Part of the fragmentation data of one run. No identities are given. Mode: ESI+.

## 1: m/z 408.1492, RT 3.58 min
263.0799	100
281.0913	23
264.0840	23
309.0851	14
206.0810	7
291.0753	7
235.0868	4
310.0901	4
207.0893	3
339.2180	3
282.0965	3
221.0726	3
265.0851	2

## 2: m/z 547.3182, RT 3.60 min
422.2424	100
255.1482	39
423.2454	26
547.3260	14
256.1514	7
424.2487	4
362.2205	3
271.1427	2

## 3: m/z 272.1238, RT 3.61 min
201.0543	100
135.0412	54
115.0520	48
143.0479	42
171.0432	37
173.0597	18
202.0546	16
159.0417	10
203.0569	7
204.1056	7
136.0447	6
128.0613	6
105.0672	5
137.0789	5
131.0423	5
116.0622	4
84.0763	4
192.1236	4
256.2658	4
255.1474	4
144.0779	4
172.0486	4
192.0850	4

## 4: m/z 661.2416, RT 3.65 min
619.2375	100
620.2421	61
559.2180	28
621.2354	28
661.2482	22
560.2193	15
587.2026	9
622.2498	8
588.2187	7
195.0277	6
602.0251	6
180.1017	6
659.4427	5
144.0992	5
437.1706	5
563.1866	5
297.1652	5
299.1366	5
514.2383	5
297.0816	5
373.1328	5
122.0690	4
284.1555	4
287.0915	4
165.0972	4
561.2218	4
164.0625	4
303.1986	4

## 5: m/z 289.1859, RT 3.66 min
243.1476	100
228.1239	83
258.1718	66
213.1022	53
199.0855	52
257.1621	51
259.1413	48
229.1298	36
244.1490	31
227.1168	23
214.1053	19
259.1725	18
242.1378	15
200.0903	14
215.1521	14
241.1330	12
260.1510	11
231.1488	10
121.0869	9
229.1676	9
216.1574	8
212.0880	8
120.0757	7
230.1417	7
122.0889	7
161.1296	7
215.1206	7
185.1086	6

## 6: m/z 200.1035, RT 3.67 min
109.0506	100
107.0715	27
106.0623	24
200.1055	21
185.0813	15
108.0445	14
155.0574	7
198.0901	7
110.0533	6
167.0719	6
96.9354	6
154.0671	6
115.0514	4
168.0572	4
144.0511	4
81.0298	4
181.0869	4
149.9865	4

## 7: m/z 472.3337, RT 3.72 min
271.2045	100
412.3213	84
413.3222	25
161.1317	22
472.3387	19
383.2927	18
272.2078	16
149.0940	16
394.3105	15
454.3341	14
131.0836	10
163.1102	9
395.3074	7
355.2589	6
107.0823	5
384.2953	5
105.0647	5
145.0986	5
161.0928	5
213.1666	5
253.1945	5
163.1380	4
162.1350	4
187.1458	4
140.1031	4
147.1167	3
231.1704	3
173.1316	3

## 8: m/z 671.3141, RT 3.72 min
671.3241	100
509.2675	13
669.3221	5
365.1045	4
105.0675	2
602.0291	2
429.0901	2
622.0340	2
278.1163	2
540.0045	2
183.0660	2
325.1004	2
122.0944	2
353.1653	2
206.0072	2
421.1245	2

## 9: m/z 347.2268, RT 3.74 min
347.2314	100
175.0849	95
218.0817	75
221.0916	75
192.0648	60
149.0704	54
287.2090	45
161.0682	31
330.2037	29
158.0606	28
159.0670	23
244.2045	22
130.0622	22
176.0901	18
146.0587	17
288.2151	12
203.0807	12
270.1829	12
189.1016	12
204.0998	12
329.2190	11
219.0844	10
222.0941	10
230.1948	10
123.0556	8
174.0575	8
132.0802	8
209.0864	8

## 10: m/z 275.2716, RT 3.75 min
256.2633	100
106.0842	43
102.0889	24
88.0732	21
212.2326	16
230.2494	15
257.2672	15
137.0592	6
134.0950	5
216.1305	5
213.2408	5
137.0968	4
231.2455	4
245.1613	4
135.1163	3
86.0569	3
142.0129	3
125.9803	3

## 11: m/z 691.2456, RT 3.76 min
272.1276	100
632.2516	76
471.1075	74
676.2348	66
602.0304	59
211.0950	49
397.2244	48
617.2173	47
347.2311	47
273.1305	44
539.9982	44
673.2572	42
249.1048	41
602.2312	41
130.0525	40
573.2375	38
660.2394	36
674.2560	35
180.1003	35
634.2419	34
341.1306	33
529.1398	32
496.2275	31
270.1170	31
353.2203	31
601.2205	31
469.1984	31
526.1660	28

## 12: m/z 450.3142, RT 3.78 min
414.2981	100
201.1644	91
339.2664	65
321.2561	57
215.1776	44
340.2686	42
158.0810	36
177.1256	34
175.1437	32
163.1139	29
415.3010	27
255.2072	27
147.1170	25
254.1998	25
135.1151	24
185.1340	24
121.1006	23
161.1317	23
238.1436	22
149.1318	22
187.1439	21
189.1265	19
159.1140	19
189.1619	17
227.1767	16
257.1941	16
145.1010	15
271.2013	14

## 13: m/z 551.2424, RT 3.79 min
233.1897	100
215.1796	64
135.1163	28
147.1152	22
205.1950	21
234.1975	16
216.1845	16
325.2370	15
187.1471	14
180.1038	14
149.1297	12
300.1787	12
133.1015	11
173.1327	11
121.0999	10
159.1132	10
149.0941	8
111.0447	8
119.0842	7
307.2234	7
95.0812	7
123.1179	6
190.9975	6
549.4028	6
145.0994	6
191.1415	6
163.1056	6
189.1620	5

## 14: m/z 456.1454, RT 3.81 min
263.0815	100
281.0904	26
264.0825	19
309.0865	17
291.0725	9
207.0946	5
241.1990	4
271.2239	4
123.1157	4
235.0858	4
282.0954	4
94.0727	3
177.1626	3
149.0940	3
290.0938	3
213.1614	3
310.0888	3
399.3164	3
299.1207	3
147.1198	3
163.1484	2
137.0561	2
149.1314	2
329.1376	2
245.0743	2
173.1310	2
185.1312	2
116.0558	2

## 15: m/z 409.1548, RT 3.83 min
289.1063	100
339.2150	60
109.0986	33
159.1156	32
110.0719	31
189.1627	29
215.1733	27
296.2477	25
183.1175	24
255.2039	24
406.3068	24
271.2281	23
263.1240	22
175.0715	22
157.1003	21
393.0836	21
160.1202	21
185.1276	20
141.9517	19

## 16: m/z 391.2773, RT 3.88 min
215.1782	100
327.2657	38
147.1157	26
355.2614	26
201.1627	21
309.2564	21
213.1619	20
199.1466	19
145.0992	19
133.0995	17
159.1144	15
107.0846	15
328.2706	14
337.2505	14
216.1807	13
187.1478	13
161.1315	13
119.0842	11
173.1308	11
105.0677	11
135.1157	9
149.1308	9
319.2402	9
225.1621	8
211.1452	8
121.0984	8
261.1843	8
373.2708	8

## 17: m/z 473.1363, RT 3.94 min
473.1433	100
147.1165	14
187.1462	12
201.1630	10
105.0694	8
175.1458	8
205.1492	7
161.1313	7
217.1601	6
189.1612	6
95.0852	6
121.0966	5
215.1766	5
429.2437	5
339.2212	5
119.0778	5
109.1014	5
233.1873	5
199.1492	5
361.1370	4
133.0917	4
135.1171	4
107.0813	4
202.1654	4
273.2180	4
160.1215	4
215.1441	4
245.1441	4

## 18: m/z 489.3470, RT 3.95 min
205.1568	100
201.1629	67
189.1642	54
219.1716	42
407.3296	41
187.1463	38
145.0991	23
177.1646	22
147.1153	21
425.3377	21
191.1782	17
203.1820	17
175.1456	16
159.1164	16
207.1730	15
206.1611	15
408.3338	15
185.1305	13
163.1452	13
173.1325	12
395.3263	12
119.0838	11
133.1007	11
202.1660	11
135.1148	10
453.3317	9
247.1652	9
163.1135	9

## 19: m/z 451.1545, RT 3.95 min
288.0424	100
334.0827	53
86.0589	51
208.0596	44
176.0314	43
316.0736	40
270.0289	39
419.1387	30
243.0426	27
260.0488	26
336.0786	25
240.1025	21
161.1293	16
205.1591	15
290.0372	15
216.0532	14
177.0344	14
289.0402	14
189.1661	14
145.0990	14
244.0464	13
262.0458	12
209.0614	12
225.0775	11
147.1182	10
230.0393	10
226.0851	10
421.1310	10

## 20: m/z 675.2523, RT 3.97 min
660.2449	100
661.2465	57
643.2422	38
555.1838	37
662.2451	34
645.2424	34
644.2482	30
646.2604	19
574.2012	16
657.2632	16
556.2012	16
497.1871	14
557.1943	13
616.2541	13
558.1801	11
573.2080	11
500.1758	11
632.2465	11
496.1655	10
602.0344	10
663.2419	10
155.0631	9
661.1224	9
445.1788	9
618.2261	9
647.2567	9
112.0751	9
622.0144	9

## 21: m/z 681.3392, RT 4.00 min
378.1528	100
678.2742	42
379.1577	24
377.1472	18
243.0852	17
679.2764	16
647.2584	15
679.3326	11
413.2687	11
678.4489	8
194.1262	7
329.1482	7
661.2641	7
196.0955	7
277.1462	7
465.2511	7
380.1571	7
679.3842	7
135.0410	6
378.1022	6
189.0697	6
211.1241	6
646.2557	6
423.2030	6
563.2613	5
660.2483	5
681.3335	5
109.0641	5

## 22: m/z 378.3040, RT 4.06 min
305.2943	100
332.3053	42
378.3095	28
306.2976	13
334.3226	10
95.0576	10
333.3024	9
303.2769	5
135.0870	5
339.2231	4
137.0602	3
313.2035	3
317.2875	3
335.1642	3
245.9400	3
335.3139	3
291.2834	3
321.2117	2
121.0658	2
252.2684	2
240.2674	2
191.1529	2
110.0686	2
123.0421	2
284.2552	2

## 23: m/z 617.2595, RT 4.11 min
283.0176	100
335.2574	43
539.9965	11
265.0060	10
617.2557	10
284.0194	8
336.2608	8
353.9557	7
203.0533	7
457.9828	6
269.9323	6
413.9779	6
477.9875	6
357.0539	5
121.0990	4
259.1471	4
558.0114	4
147.1070	4
455.9883	4
176.9955	4
371.9661	4
174.1377	3
187.1452	3
184.0708	3
203.0849	3
475.9892	3
203.1387	3
393.9937	3

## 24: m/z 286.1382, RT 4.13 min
201.0536	100
135.0426	23
171.0432	21
143.0479	20
115.0526	20
202.0569	13
173.0583	8
159.0425	6
172.0457	3
144.0516	2
151.0979	2

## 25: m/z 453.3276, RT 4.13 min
201.1636	100
189.1636	57
187.1468	40
219.1721	36
215.1771	34
159.1162	31
145.0995	30
407.3290	27
213.1629	27
175.1477	25
161.1324	25
133.0996	21
119.0838	21
202.1676	21
191.1392	16
109.0995	16
107.0830	16
241.1949	15
173.1311	14
147.1176	14
217.1577	14
203.1761	14
235.1688	13
135.1142	12
408.3286	12
335.1897	12
367.2153	11
121.0987	10

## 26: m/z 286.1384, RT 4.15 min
201.0535	100
143.0476	26
135.0424	25
115.0526	24
171.0431	23
202.0570	11
173.0584	7
159.0428	6
151.0977	3
172.0465	2
144.0501	2
116.0567	2
136.0455	2

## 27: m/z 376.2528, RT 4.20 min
302.1852	100
292.2016	83
209.1278	65
293.1860	42
275.1743	40
218.1275	32
208.1430	22
357.2777	17
125.0696	15
303.1862	14
161.1302	13
135.1149	13
107.0834	13
147.1172	11
219.1143	10
175.1472	9
159.1167	9
215.1788	9
105.0682	9
294.1901	8
149.1309	8
109.0984	7
133.1008	7
119.0838	7
187.1474	7
213.1590	7
201.1613	7
95.0836	7

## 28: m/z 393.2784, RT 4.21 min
376.2584	100
377.2607	21
302.1833	18
209.1274	13
292.1990	13
293.1847	12
218.1299	6
275.1740	5
294.1855	4
149.1331	4
191.1165	3
303.1936	3
208.1460	3
219.1230	2
186.1395	2
378.2569	2
115.0407	2

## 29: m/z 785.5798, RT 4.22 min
357.2776	100
358.2799	25
339.2659	18
359.2867	5
135.1148	5
375.2886	5
161.1326	5
175.1490	4
340.2672	4
398.2339	4
147.1185	4
261.1850	3
321.2538	3
215.1769	3
149.1328	3
243.2068	3
275.1972	3
195.1401	3
247.1689	3
207.1398	3
221.1460	2
237.1820	2
181.1210	2

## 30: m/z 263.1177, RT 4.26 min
149.0112	100
130.9995	89
167.0229	45
98.9732	34
97.0257	22
191.0200	19
203.0217	15
112.9877	15
153.0043	13
93.0650	11
107.0827	9
177.0098	9
170.9938	8
110.9734	8
158.9964	8
129.0699	8
227.0202	8
219.0134	7
197.0142	7
151.0085	7
82.9808	7
161.0100	6
91.0549	6
116.9842	6
134.9969	6
229.0299	5
105.0682	5
107.0129	5

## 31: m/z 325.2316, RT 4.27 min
135.1152	100
215.1778	87
131.0843	81
159.1158	75
107.0850	68
121.0988	64
93.0669	58
145.1001	57
105.0683	53
233.1898	44
149.1294	42
133.0985	37
117.0707	34
173.1302	34
91.0528	33
109.0998	33
95.0837	32
119.0814	27
147.1123	26
189.1611	21
123.1149	21
205.1556	20
187.1473	19
136.1213	18
144.0896	15
79.0508	14
97.0641	14
216.1817	14

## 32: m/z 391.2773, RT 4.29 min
309.2564	100
145.0997	64
355.2616	45
199.1467	33
215.1783	26
213.1628	26
201.1622	24
149.1314	22
337.2510	21
310.2599	19
147.1153	18
159.1157	16
227.1782	16
133.0993	12
161.1308	12
356.2652	11
185.1304	11
319.2407	10
187.1467	10
107.0837	10
245.1523	9
227.1423	9
119.0838	9
173.1301	9
105.0685	8
157.1004	8
121.0997	8
109.0987	7

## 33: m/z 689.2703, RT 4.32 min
658.2601	100
659.2634	70
671.2728	64
657.2523	51
660.2660	32
672.2745	25
630.2323	15
661.2679	14
497.1756	14
413.2657	14
556.2050	12
602.0239	12
557.2136	10
674.2625	9
673.2792	9
557.1874	9
631.2361	7
643.2407	7
297.1037	7
629.2285	7
657.1819	6
644.2505	5
632.2264	5
558.2030	5
576.2142	5
498.1906	5
658.1257	5
307.1650	5

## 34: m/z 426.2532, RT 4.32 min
285.2410	100
286.2415	17
229.2158	14
149.0962	14
145.1013	11
254.2468	10
109.1002	9
95.0839	8
117.0880	7
251.1794	7
230.2165	7
287.0493	6
105.0646	6
211.2018	6
131.0846	5
137.0890	5
189.1239	5
287.1221	5
183.1140	5
126.0911	5
175.1072	5
103.0739	5
254.2267	5
155.0117	5
255.0473	4
236.1340	4
159.1208	4

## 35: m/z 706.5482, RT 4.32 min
316.2845	100
317.2887	18
298.2761	12
280.2593	12
299.2760	4
274.2749	4
413.2654	3
565.2344	3
318.2866	3
281.2679	3
644.0129	3
197.1273	3
252.2680	3
443.2874	3
173.1314	2
203.1441	2
337.2547	2
243.1927	2
309.2628	2
165.0909	2
393.1710	2
237.2297	2
225.0512	2
369.2116	2
422.2195	2
495.0701	2

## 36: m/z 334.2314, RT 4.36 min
123.0427	100
86.0945	46
163.0723	17
224.2008	9
168.1370	9
224.1801	7
140.1037	7
123.1109	7
124.0451	7
210.1847	6
251.0679	6
119.0885	6
112.0788	5
125.0198	5
125.0461	5
151.0825	5
279.1047	4
110.0995	4
316.2326	4
91.0515	4
131.0681	4
149.0634	4
102.0742	4

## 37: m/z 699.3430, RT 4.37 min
537.3024	100
358.1633	41
538.3087	23
365.1053	15
358.6603	11
277.1369	9
421.1353	7
311.0666	7
347.0914	7
539.3101	6
697.3514	6
359.1625	5
293.0684	5
156.0338	5

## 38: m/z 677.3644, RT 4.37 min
261.2201	100
243.2095	28
335.2570	27
353.2674	18
262.2245	17
173.1314	13
149.1304	11
135.1161	10
161.1314	8
187.1481	8
163.1472	8
159.1156	8
279.2311	8
121.1000	7
145.1004	7
109.0996	7
123.1163	6
336.2614	6
147.1160	5
95.0834	5
354.2711	5
244.2125	5
107.0835	4
233.2258	4
131.0840	4
177.1627	4
133.0991	4
175.1477	4

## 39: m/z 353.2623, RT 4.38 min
261.2187	100
95.0835	77
135.1142	66
109.0992	57
145.1011	51
107.0836	51
121.0999	47
133.0991	43
93.0670	37
131.0846	37
149.1311	35
105.0688	33
119.0842	28
159.1178	24
173.1321	24
147.1172	22
262.2272	21
243.2124	20
123.1134	20
163.1469	20
161.1323	19
91.0533	18
117.0692	17
187.1495	16
81.0675	14
79.0523	13
201.1608	10
96.0868	9

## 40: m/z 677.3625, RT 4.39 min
261.2202	100
335.2570	28
243.2099	24
353.2677	19
262.2241	17
149.1310	13
135.1153	12
173.1316	12
109.0993	9
121.0993	9
163.1467	9
159.1166	9
279.2323	9
187.1468	8
161.1323	7
145.1001	7
95.0836	6
147.1155	6
123.1154	6
133.0999	6
336.2610	6
107.0836	6
233.2253	5
354.2713	5
177.1630	4
145.0479	4
131.0835	4
93.0676	4

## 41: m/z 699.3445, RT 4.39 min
699.3550	100
537.3025	12
358.1642	8
358.6658	4
538.3054	4
277.1373	3
365.1039	2
359.1664	1
156.0355	1
421.1284	1
539.3056	1
293.0511	1
321.0510	1
228.0560	1
335.2565	1
347.0931	1
182.0314	1

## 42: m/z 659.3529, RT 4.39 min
335.2562	100
261.2194	31
336.2602	26
127.0367	18
97.0269	18
145.0485	15
243.2090	13
363.2520	10
161.1304	9
121.0993	9
109.0997	9
183.0672	9
262.2259	9
107.0842	8
159.1147	7
119.0838	7
149.1308	7
91.0371	7
133.1008	7
201.0732	7
95.0837	6
147.1150	6
187.1481	6
135.1134	6
85.0273	6
173.1304	6
145.0977	6
659.3595	5

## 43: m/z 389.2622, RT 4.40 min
147.1153	100
325.2520	81
145.0999	51
213.1623	40
199.1463	35
307.2391	31
353.2450	28
197.1313	25
211.1462	24
159.1155	21
326.2545	20
161.1310	16
335.2343	15
243.1379	14
105.0686	13
133.0994	13
185.1308	12
119.0833	12
215.1774	12
371.2581	12
157.0981	11
229.1575	11
148.1189	11
183.1140	10
173.1312	10
171.1160	10
225.1629	10
200.1501	9

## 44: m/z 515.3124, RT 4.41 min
261.2202	100
135.1146	39
149.1313	37
147.1159	30
121.0994	28
107.0828	28
335.2531	27
445.2233	27
109.0994	26
159.1170	23
145.1046	22
173.1311	21
243.2084	21
95.0819	21
93.0676	20
105.0702	19
123.1116	16
163.1509	15
262.2226	14
187.1475	14
161.1303	13
173.0949	13
119.0807	12
131.0847	11
446.2255	10
233.2267	9
513.3091	9
164.1482	9

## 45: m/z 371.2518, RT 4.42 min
268.2607	100
147.1153	39
145.1012	35
199.1445	22
197.1315	19
307.2432	17
325.2502	15
211.1485	14
119.0824	13
213.1615	13
107.0842	11
269.2680	11
159.1150	11
200.1538	10
185.1331	9
148.1199	9
175.1481	9
95.0844	9
171.1174	9
157.0987	8
335.2376	8
326.2532	7
209.1311	7
105.0691	7
247.9349	6
109.0990	6
215.1762	6
243.1330	6

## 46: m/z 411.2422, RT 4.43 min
167.0901	100
318.2813	100
313.2010	96
339.2121	94
187.1439	90
197.1263	80
216.0559	69
282.3027	64
149.0635	61
185.1284	58

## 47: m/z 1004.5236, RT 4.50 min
285.2422	100
426.2613	65
408.2505	19
617.2254	18
286.2464	16
365.2088	10
427.2588	9
216.0654	6
254.2487	5
198.0510	5
409.2578	5
618.2252	3
155.0057	3
218.1527	3
141.0540	2
211.2060	2
619.2285	2
255.2474	2

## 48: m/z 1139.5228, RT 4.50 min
561.2740	100
562.2726	25
191.0011	16
335.2574	14
261.2151	11
563.2711	11
121.1010	8
123.1149	7
93.0661	7
617.2203	6
155.0660	6
206.1051	5
561.1793	5
207.1703	5
291.1516	4
262.2343	4
634.2021	4
125.0943	4
561.0963	4
243.2155	4
175.1470	4
210.0171	4

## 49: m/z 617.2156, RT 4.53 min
283.0183	100
337.2727	50
282.9839	15
540.0082	14
300.9901	13
338.2773	12
477.9932	11
558.0126	10
147.1180	7
317.1727	7
284.0211	7
393.9635	7
203.0536	5
201.0048	5
264.9650	5
184.0705	5
180.0988	5
357.0601	5
139.1082	5
171.1129	5
335.1841	5
357.0234	4
475.9941	4
164.9865	4
265.0086	4
193.1609	4
413.9850	4
435.9754	4

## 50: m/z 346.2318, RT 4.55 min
123.0431	100
175.0745	13
149.0558	13
163.0775	13
157.0614	9
189.0889	6
145.0614	6
199.1451	6
131.0475	6
173.0585	5
315.1529	5
237.1248	5
176.0780	5
174.0954	5
273.1399	5
224.1914	4
187.0775	4
203.1037	4
155.0824	4
136.9244	4
184.0906	4
188.1435	4
163.0488	4
177.0964	4

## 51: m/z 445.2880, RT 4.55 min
427.2831	100
409.2717	43
331.2243	41
301.1798	31
241.1577	26
227.1422	25
428.2882	25
183.1376	23
173.0963	23
391.2609	22
185.1322	21
145.0995	21
265.1563	20
109.0620	19
283.1687	18
161.0943	18
181.1214	18
165.1266	17
121.0645	16
159.0778	16
147.1145	15
197.1311	14
195.1165	14
245.1541	14
163.1111	14
187.1116	14
135.0764	14
215.1388	13

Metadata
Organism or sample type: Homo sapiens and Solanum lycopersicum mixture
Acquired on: maXis
Study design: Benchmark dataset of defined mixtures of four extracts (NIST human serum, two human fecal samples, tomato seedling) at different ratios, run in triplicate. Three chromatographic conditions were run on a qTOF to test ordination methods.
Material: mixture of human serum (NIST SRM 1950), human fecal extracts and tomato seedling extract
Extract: 70/30 methanol/water, SPE Oasis HLB
Serum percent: 0
Study: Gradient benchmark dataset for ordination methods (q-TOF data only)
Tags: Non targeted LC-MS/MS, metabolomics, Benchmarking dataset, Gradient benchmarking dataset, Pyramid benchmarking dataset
